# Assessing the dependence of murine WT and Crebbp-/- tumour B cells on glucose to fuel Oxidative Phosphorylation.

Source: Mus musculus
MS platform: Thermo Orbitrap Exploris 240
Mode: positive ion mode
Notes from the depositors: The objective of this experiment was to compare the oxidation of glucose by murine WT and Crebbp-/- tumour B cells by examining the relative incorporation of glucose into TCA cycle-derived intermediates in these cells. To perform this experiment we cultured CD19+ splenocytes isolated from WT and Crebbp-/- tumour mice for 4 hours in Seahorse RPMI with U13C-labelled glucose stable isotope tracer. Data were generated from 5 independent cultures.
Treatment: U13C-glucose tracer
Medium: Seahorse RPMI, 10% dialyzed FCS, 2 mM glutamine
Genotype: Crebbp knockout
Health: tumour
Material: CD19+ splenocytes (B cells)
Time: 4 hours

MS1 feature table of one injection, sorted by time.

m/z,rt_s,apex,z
339.621,493,8.6e4,-
227.034,493,8.5e4,-
238.045,493,7.3e4,-
544.149,493,6.6e4,-
80.050,493,6.3e4,-
212.089,494,9.0e5,-
132.057,494,3.9e5,-
317.083,494,2.5e5,-
295.114,494,2.4e5,1
149.058,494,2.3e5,-
212.138,494,1.9e5,-
317.096,494,1.0e5,-
308.197,494,6.5e4,-
506.205,494,6.2e4,-
172.097,494,5.6e4,-
192.024,494,5.0e5,1
147.092,494,3.2e5,-
148.066,494,2.2e5,-
226.038,494,2.1e5,-
152.074,494,2.0e5,-
333.061,494,1.6e5,-
381.130,494,1.4e5,-
216.063,494,1.4e5,-
290.072,494,1.3e5,-
148.054,494,1.2e5,-
220.133,494,1.0e5,-
464.136,494,9.4e4,-
193.095,494,8.3e4,-
148.086,494,7.8e4,-
309.129,494,7.8e4,-
427.151,494,7.3e4,-
148.050,494,6.6e4,-
534.190,494,5.5e4,-
214.099,495,1.1e6,-
148.065,495,5.0e5,-
215.094,495,4.6e5,-
212.053,495,1.6e5,-
249.108,495,1.4e5,-
306.130,495,9.2e4,-
277.199,495,9.0e4,-
362.159,495,8.4e4,-
212.142,495,7.4e4,-
212.114,495,7.0e4,-
226.180,495,6.7e4,-
118.061,496,2.5e5,-
178.123,496,2.3e5,-
188.092,496,1.1e5,-
182.085,496,1.0e5,-
238.107,496,1.0e5,-
340.081,496,9.9e4,-
216.123,496,9.4e4,-
239.149,496,7.0e4,-
269.248,496,6.4e4,-
149.060,496,6.2e4,-
531.275,496,5.8e4,-
461.139,497,1.1e5,-
92.071,497,1.1e5,-
212.072,497,9.2e4,-
383.205,497,7.6e4,-
252.049,497,6.7e4,-
353.109,498,4.7e5,-
513.139,498,2.4e5,-
375.091,498,1.4e5,-
447.161,498,1.2e5,-
198.124,498,1.1e5,-
102.091,498,8.9e4,-
226.107,498,7.7e4,-
417.143,499,1.0e6,1
491.157,499,3.2e5,-
656.253,499,2.8e5,-
136.062,499,1.2e5,-
97.040,499,6.8e4,-
227.164,499,6.3e4,-
222.029,500,3.9e5,-
628.232,500,2.8e5,-
323.175,500,2.5e5,-
184.096,500,1.8e5,-
193.134,500,1.2e5,-
98.791,500,1.2e5,-
455.128,500,1.1e5,-
531.137,501,5.9e5,-
122.097,501,3.8e5,-
307.576,501,2.8e5,-
294.580,501,2.5e5,-
298.090,501,1.7e5,-
398.161,501,1.5e5,-
228.037,501,1.3e5,-
400.124,501,1.1e5,-
684.227,501,1.1e5,-
638.194,502,3.7e5,-
572.188,502,3.5e5,-
91.785,502,2.7e5,-
600.209,502,2.7e5,-
223.144,502,2.6e5,-
339.108,502,2.4e5,-
536.154,502,2.4e5,-
586.199,502,2.2e5,-
226.992,502,1.8e5,-
592.162,502,1.7e5,-
587.249,502,1.5e5,-
152.047,502,1.3e5,-
97.991,502,1.1e5,-
615.261,502,1.1e5,-
119.090,502,8.0e4,-
378.124,503,3.2e5,2
86.097,503,3.0e5,-
480.655,503,2.6e5,-
98.984,503,2.5e5,-
449.088,503,2.3e5,-
226.994,503,2.1e5,-
477.647,503,1.8e5,-
561.197,503,1.5e5,-
308.579,503,1.2e5,-
433.117,503,1.1e5,-
232.112,503,9.1e4,-
531.081,503,8.7e4,-
184.082,504,8.9e5,-
368.137,504,5.2e5,-
125.000,504,4.7e5,-
377.151,504,4.6e5,-
367.154,504,4.5e5,-
403.132,504,2.8e5,2
386.113,504,2.3e5,-
494.665,504,2.2e5,-
607.253,504,1.9e5,-
270.148,504,1.9e5,-
123.055,504,1.8e5,-
187.127,504,1.7e5,-
390.103,504,1.6e5,-
353.207,504,1.3e5,-
532.141,504,1.1e5,-
162.076,504,1.0e5,-
487.073,504,9.9e4,-
327.572,504,7.5e4,-
397.157,505,9.7e5,-
184.039,505,5.5e5,-
136.051,505,2.2e5,-
311.599,505,2.1e5,2
395.178,505,1.8e5,-
120.102,505,1.4e5,-
372.090,505,1.3e5,-
297.588,506,5.4e5,-
425.045,506,1.9e5,-
364.101,506,1.4e5,-
355.058,506,1.0e5,-
587.750,506,9.8e4,-
473.139,506,1.0e6,1
263.050,506,5.4e5,1
339.093,506,4.0e5,1
184.089,506,2.4e5,-
380.174,506,1.1e5,-
76.039,506,7.1e4,-
212.079,507,1.1e5,-
116.034,508,4.6e5,-
137.055,508,4.3e5,-
122.097,508,3.3e5,-
74.024,508,1.6e5,-
472.118,508,1.1e5,-
345.133,508,1.1e5,-
422.185,508,1.0e5,-
383.080,508,8.3e4,-
315.301,508,8.1e4,-
212.116,508,8.1e4,-
294.134,508,7.7e4,-
289.139,508,7.4e4,-
82.053,508,6.7e4,-
297.242,508,5.8e4,-
88.039,509,9.6e5,1
340.028,509,3.7e5,-
488.095,509,1.1e5,-
269.211,509,1.0e5,-
537.166,509,9.1e4,-
299.160,509,6.9e4,-
479.246,509,6.4e4,-
686.202,509,5.5e4,-
361.075,510,2.7e5,1
325.610,510,1.4e5,-
212.022,510,1.1e5,-
289.052,510,1.0e5,-
438.067,510,9.7e4,-
339.080,510,8.1e4,-
311.034,510,7.8e4,-
439.211,510,7.5e4,-
428.179,510,6.1e4,-
212.119,510,6.0e4,-
199.133,510,5.8e4,-
284.033,511,3.4e5,-
305.029,511,1.7e5,-
495.121,511,9.5e4,-
110.071,511,7.5e4,-
269.247,511,5.8e4,-
385.197,512,1.1e5,-
172.133,512,8.8e4,-
176.126,512,8.6e4,-
212.074,512,8.4e4,-
551.116,512,7.8e4,-
226.107,512,6.2e4,-
374.096,512,5.5e4,-
290.073,512,5.3e4,-
358.122,513,4.7e5,1
336.140,513,4.5e5,1
245.113,513,3.9e5,-
178.009,513,3.8e5,1
564.175,513,3.5e5,1
637.136,513,2.1e5,1
456.201,513,1.6e5,-
569.210,513,1.1e5,-
541.161,513,8.5e4,-
405.190,513,6.1e4,-
563.172,513,5.8e4,-
315.159,514,8.5e5,1
212.090,514,5.9e5,-
391.284,514,1.1e5,-
245.150,514,9.2e4,-
547.228,514,9.1e4,-
561.165,514,8.0e4,-
343.154,514,7.8e4,-
332.149,514,7.8e4,-
165.102,514,6.8e4,-
286.201,514,6.3e4,-
339.170,514,5.4e4,-
100.039,514,5.3e4,-
642.153,515,9.0e4,-
358.164,515,8.5e4,-
416.028,515,5.3e4,-
156.077,516,7.7e5,-
389.097,516,1.3e5,-
106.086,516,8.2e4,-
213.018,516,6.3e4,-
228.037,517,9.9e4,-
406.189,518,2.0e5,-
157.080,518,6.8e4,-
97.040,518,5.8e4,-
807.765,518,5.8e4,-
656.253,519,2.9e5,-
461.139,519,2.5e5,-
192.159,519,5.8e4,-
382.201,520,3.5e5,1
494.132,520,8.7e4,-
511.097,520,6.3e4,-
216.123,520,6.2e4,-
427.154,520,5.7e4,-
227.164,520,5.3e4,-
147.076,521,5.3e5,1
205.082,521,4.2e5,1
489.115,521,3.7e5,1
666.842,521,1.8e5,2
109.076,521,1.2e5,-
158.081,521,6.1e4,-
126.137,521,5.3e4,-
230.175,521,5.3e4,-
118.086,522,9.9e5,-
92.071,522,1.4e5,-
502.728,522,7.0e4,-
315.123,522,6.2e4,-
97.991,523,1.4e5,-
511.733,523,1.2e5,2
397.184,523,8.1e4,-
216.066,523,8.1e4,-
421.174,523,7.7e4,-
657.256,523,7.6e4,-
250.051,524,1.1e6,1
161.107,524,6.8e5,-
231.098,524,5.0e5,-
235.080,524,4.7e5,1
236.073,524,2.9e5,-
442.185,524,1.2e5,-
275.091,524,8.3e4,-
406.691,524,6.7e4,-
343.165,524,6.7e4,-
550.709,524,6.1e4,-
600.284,524,5.6e4,-
146.081,524,5.6e4,-
888.787,525,2.7e5,3
431.073,525,1.6e5,-
193.095,525,1.1e5,-
139.018,525,1.0e5,-
406.203,525,8.6e4,-
667.093,526,2.1e5,2
339.621,526,1.6e5,-
588.234,526,1.3e5,-
610.233,526,1.0e5,-
290.035,526,6.9e4,-
616.288,526,6.3e4,-
161.107,527,6.6e5,-
325.043,527,2.3e5,-
377.146,527,1.4e5,-
166.975,527,8.2e4,-
330.060,528,1.6e5,-
255.065,528,1.1e5,-
238.107,528,7.7e4,-
261.121,528,6.5e4,-
347.025,528,5.7e4,-
352.042,528,5.3e4,-
191.066,529,1.3e5,-
401.141,529,9.1e4,-
402.155,529,6.7e4,-
147.076,530,3.4e5,-
123.040,530,1.4e5,-
636.153,530,1.0e5,-
276.119,530,9.8e4,-
98.071,530,8.2e4,-
176.092,530,7.9e4,-
206.102,530,6.5e4,-
631.136,531,1.1e5,-
630.132,531,7.5e4,-
625.116,531,7.4e4,-
202.107,531,5.8e4,-
614.109,532,5.0e5,1
619.126,532,4.0e5,1
608.089,532,3.2e5,1
613.106,532,2.4e5,-
405.165,532,2.2e5,-
301.081,532,1.5e5,-
262.103,532,1.3e5,-
486.281,532,9.1e4,-
618.123,532,8.8e4,-
635.088,532,8.7e4,-
611.099,532,8.7e4,1
320.076,532,8.1e4,-
847.179,532,5.9e4,-
302.084,532,5.8e4,-
212.088,533,5.0e5,-
212.044,533,3.4e5,-
400.148,533,3.1e5,-
636.091,533,1.7e5,-
641.108,533,1.7e5,-
630.071,533,1.3e5,-
212.033,533,8.5e4,-
212.139,533,8.1e4,-
146.980,533,7.4e4,-
452.119,533,6.7e4,-
658.074,533,6.6e4,-
149.023,533,6.0e4,-
241.031,533,5.5e5,1
263.013,533,1.2e5,-
423.131,533,5.9e4,-
194.102,533,5.6e4,-
274.057,533,5.6e4,-
85.076,533,5.3e4,-
198.124,534,1.2e5,-
372.190,534,8.1e4,-
128.954,534,7.0e4,-
405.200,535,3.7e5,-
241.049,535,1.7e5,-
256.059,535,9.0e4,-
118.086,536,6.4e5,-
108.081,536,6.1e4,-
211.169,536,5.5e4,-
291.069,537,9.8e4,-
472.001,537,8.3e4,-
271.227,537,5.4e4,-
450.019,538,3.2e5,1
234.109,538,1.9e5,-
235.112,538,1.4e5,-
246.134,538,7.9e4,-
331.202,538,7.0e4,-
661.107,538,6.3e4,-
212.089,539,4.4e5,-
164.008,539,4.3e5,-
455.036,539,1.4e5,1
435.060,539,1.3e5,-
406.168,539,8.9e4,-
403.158,539,7.4e4,-
261.160,539,7.1e4,-
188.092,539,6.8e4,-
506.014,539,6.7e4,-
404.161,540,6.2e5,-
238.122,540,4.1e5,-
357.123,540,2.3e5,-
185.990,540,1.7e5,-
241.986,540,1.3e5,-
243.149,540,8.4e4,-
596.055,540,7.1e4,-
450.213,541,1.1e6,1
118.086,541,6.8e5,-
375.096,541,2.9e5,-
327.009,541,1.9e5,-
516.115,541,1.6e5,-
449.210,541,1.6e5,-
364.994,541,1.5e5,-
591.038,541,1.4e5,-
447.203,542,4.5e5,1
329.005,542,1.1e5,-
445.196,542,9.0e4,1
212.116,542,8.2e4,-
571.062,542,6.7e4,-
438.379,542,6.4e4,-
285.148,542,6.1e4,-
574.073,543,2.4e5,1
262.103,543,1.7e5,-
570.060,543,9.4e4,-
205.022,543,9.0e4,-
212.089,544,6.8e5,-
212.104,544,3.0e5,-
214.102,544,1.5e5,-
670.628,544,1.3e5,-
221.000,544,1.1e5,-
446.035,544,1.0e5,-
856.111,544,9.5e4,-
